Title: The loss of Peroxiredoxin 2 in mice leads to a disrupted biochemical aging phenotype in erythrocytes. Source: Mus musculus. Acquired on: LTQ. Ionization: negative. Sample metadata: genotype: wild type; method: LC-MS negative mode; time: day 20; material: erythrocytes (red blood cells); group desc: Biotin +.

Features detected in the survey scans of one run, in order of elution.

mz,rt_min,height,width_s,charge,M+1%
375.3,5.79,7.2e3,9,-,-
510.7,5.79,7.1e3,2,-,-
748.5,5.79,5.7e3,12,-,-
824.6,5.79,4.2e3,3,-,-
394.4,5.79,3.4e3,6,-,-
419.5,5.79,9.2e3,20,-,-
666.6,5.79,8.7e3,7,-,-
676.7,5.79,7.5e3,4,-,-
440.5,5.79,4.8e3,12,-,-
508.7,5.79,4.7e3,4,-,-
533.6,5.79,3.7e3,6,-,-
414.4,5.79,3.6e3,10,-,-
668.5,5.79,3.5e3,7,-,-
238.2,5.79,3.4e3,6,-,-
468.5,5.79,3.0e3,2,-,-
775.8,5.80,1.0e4,9,-,-
259.1,5.80,9.2e3,11,-,-
372.6,5.80,7.6e3,13,-,-
569.8,5.80,6.3e3,10,-,-
617.6,5.80,6.1e3,3,-,-
265.2,5.80,5.9e3,4,-,-
467.4,5.80,5.7e3,2,-,-
556.3,5.80,5.5e3,2,-,-
661.8,5.80,5.2e3,6,-,-
507.5,5.80,5.2e3,4,-,-
401.1,5.80,4.6e3,4,-,-
611.7,5.80,4.5e3,8,-,-
356.0,5.80,4.2e3,6,-,-
557.3,5.80,4.0e3,10,-,-
307.3,5.80,3.4e3,9,-,-
491.4,5.80,3.3e3,3,-,-
211.2,5.81,8.7e3,35,-,-
558.1,5.81,6.2e3,3,-,-
749.4,5.81,6.1e3,8,-,-
178.2,5.81,5.8e3,8,-,-
804.5,5.81,5.7e3,10,-,-
482.7,5.81,5.2e3,7,-,-
803.5,5.81,5.1e3,5,-,-
384.9,5.81,3.9e3,3,-,-
625.4,5.81,3.5e3,5,-,-
